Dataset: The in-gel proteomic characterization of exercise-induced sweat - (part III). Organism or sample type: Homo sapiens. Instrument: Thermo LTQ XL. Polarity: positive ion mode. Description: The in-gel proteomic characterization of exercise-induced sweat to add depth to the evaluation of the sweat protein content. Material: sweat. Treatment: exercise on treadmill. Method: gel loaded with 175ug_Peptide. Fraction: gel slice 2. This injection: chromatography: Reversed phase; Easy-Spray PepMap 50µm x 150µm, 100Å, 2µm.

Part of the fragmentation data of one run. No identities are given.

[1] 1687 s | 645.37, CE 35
471.36 2 | 531.02 3 | 550.93 3 | 567.46 5 | 584.45 4 | 601.11 5 | 608.49 3 | 609.28 4 | 610.34 8 | 611.44 2 | 614.01 4 | 614.79 3 | 622.91 6 | 626.73 20 | 627.44 100 | 628.39 93 | 634.86 3 | 635.91 4

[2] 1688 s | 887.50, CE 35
353.26 6 | 371.05 3 | 751.91 3 | 758.49 31 | 772.48 3 | 773.12 3 | 824.18 3 | 825.38 4 | 827.29 6 | 839.45 3 | 841.27 3 | 842.42 17 | 843.49 16 | 850.97 9 | 851.89 5 | 856.10 4 | 857.29 11 | 859.22 4 | 860.05 3 | 863.82 3 | 864.88 3 | 865.67 5 | 866.52 3 | 867.48 7 | 868.65 34 | 869.51 100 | 870.46 13 | 872.20 3

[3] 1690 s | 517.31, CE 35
158.25 4 | 175.03 6 | 215.14 4 | 242.97 3 | 268.12 6 | 286.18 9 | 387.22 5 | 422.89 8 | 438.35 5 | 455.34 6 | 456.24 3 | 457.19 4 | 465.28 3 | 470.85 3 | 472.79 9 | 473.44 24 | 481.06 9 | 482.18 19 | 483.19 6 | 485.08 3 | 487.16 5 | 489.19 4 | 497.22 3 | 498.43 14 | 499.33 100 | 500.38 21 | 507.64 7 | 508.63 6

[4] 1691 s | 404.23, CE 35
158.07 10 | 172.06 13 | 174.98 34 | 215.17 17 | 324.57 8 | 325.23 16 | 342.24 7 | 343.12 13 | 344.27 7 | 351.19 14 | 358.08 7 | 359.17 6 | 360.22 100 | 361.22 8 | 367.28 6 | 368.33 13 | 369.18 26 | 370.15 9 | 374.14 7 | 375.04 7 | 376.16 21 | 385.45 31 | 386.16 76 | 387.12 53 | 388.09 16 | 388.99 9 | 394.40 8 | 403.93 6

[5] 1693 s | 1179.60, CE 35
404.17 4 | 422.25 7 | 517.38 4 | 535.40 4 | 567.21 4 | 628.24 4 | 645.23 6 | 663.27 6 | 689.37 6 | 714.32 8 | 758.46 82 | 776.03 5 | 843.72 6 | 869.50 13 | 877.36 5 | 887.53 100 | 930.22 4 | 1016.49 4 | 1100.77 5 | 1117.65 10 | 1119.57 5 | 1134.84 4 | 1135.70 53 | 1143.69 12 | 1144.67 20 | 1160.75 15 | 1161.58 76 | 1162.55 40

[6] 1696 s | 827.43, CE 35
375.29 15 | 407.23 10 | 435.15 17 | 477.18 11 | 503.16 12 | 521.23 12 | 522.29 17 | 538.29 11 | 548.33 15 | 566.36 16 | 609.33 27 | 616.12 22 | 618.02 17 | 663.39 14 | 680.72 14 | 681.42 12 | 712.73 15 | 780.82 10 | 781.99 12 | 790.84 21 | 791.75 14 | 795.75 15 | 796.69 13 | 799.00 11 | 806.97 13 | 808.09 29 | 809.05 100 | 809.98 55

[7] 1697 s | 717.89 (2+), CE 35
512.49 18 | 567.31 11 | 653.23 19 | 679.79 11 | 680.43 34 | 681.40 22 | 687.30 20 | 688.27 10 | 696.16 34 | 699.30 78 | 699.92 40 | 700.55 100 | 701.61 11 | 702.63 12 | 707.88 16 | 708.48 22 | 709.20 51 | 755.47 26 | 756.54 11 | 868.56 14 | 923.44 32 | 924.56 13 | 996.51 16 | 1052.57 12 | 1053.60 11 | 1165.60 33 | 1166.70 17 | 1260.71 15

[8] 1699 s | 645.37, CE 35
458.31 2 | 530.96 5 | 550.83 6 | 567.23 5 | 571.39 3 | 583.15 4 | 585.43 3 | 595.88 2 | 598.85 3 | 600.76 4 | 601.56 3 | 602.60 2 | 609.06 7 | 610.33 10 | 614.64 4 | 615.38 2 | 617.31 3 | 622.79 5 | 623.42 2 | 624.28 2 | 625.03 5 | 626.25 12 | 627.37 100 | 628.46 87 | 629.62 2 | 635.50 8 | 636.37 6

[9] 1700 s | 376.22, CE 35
288.12 6 | 332.05 2 | 333.07 2 | 334.95 2 | 340.17 7 | 348.07 3 | 358.11 100 | 359.26 59

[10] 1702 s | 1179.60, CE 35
353.18 6 | 404.16 5 | 422.28 7 | 507.12 5 | 517.08 5 | 535.24 4 | 575.85 6 | 627.41 5 | 628.53 5 | 645.61 7 | 663.32 7 | 740.55 5 | 758.56 84 | 817.25 4 | 869.70 15 | 887.55 100 | 948.36 7 | 998.50 4 | 1106.54 4 | 1114.81 4 | 1117.34 6 | 1119.49 5 | 1135.68 62 | 1143.57 23 | 1144.66 19 | 1160.52 12 | 1161.60 85 | 1162.68 42

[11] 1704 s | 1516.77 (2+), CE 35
726.68 44 | 971.72 41 | 1260.85 29 | 1387.64 25 | 1418.91 29 | 1425.27 29 | 1436.41 40 | 1442.94 26 | 1456.07 48 | 1458.36 42 | 1468.24 46 | 1470.59 33 | 1471.80 100 | 1480.64 64 | 1491.72 42 | 1497.87 84 | 1498.60 87 | 1601.97 56 | 1693.21 54 | 1719.12 47 | 1727.25 35 | 1734.64 53 | 1773.57 94 | 1777.98 28 | 1798.50 33 | 1811.63 25 | 1822.03 32 | 1861.63 82

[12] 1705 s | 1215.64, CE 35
489.34 6 | 588.28 3 | 610.44 5 | 709.36 19 | 710.51 3 | 727.19 4 | 805.28 4 | 822.42 5 | 823.50 3 | 828.79 3 | 840.28 3 | 941.65 5 | 951.41 5 | 958.47 3 | 1034.54 3 | 1035.59 4 | 1051.72 8 | 1069.58 9 | 1086.43 3 | 1142.49 3 | 1155.37 4 | 1171.69 4 | 1179.44 11 | 1180.59 13 | 1194.91 3 | 1196.94 14 | 1197.67 100 | 1198.79 14
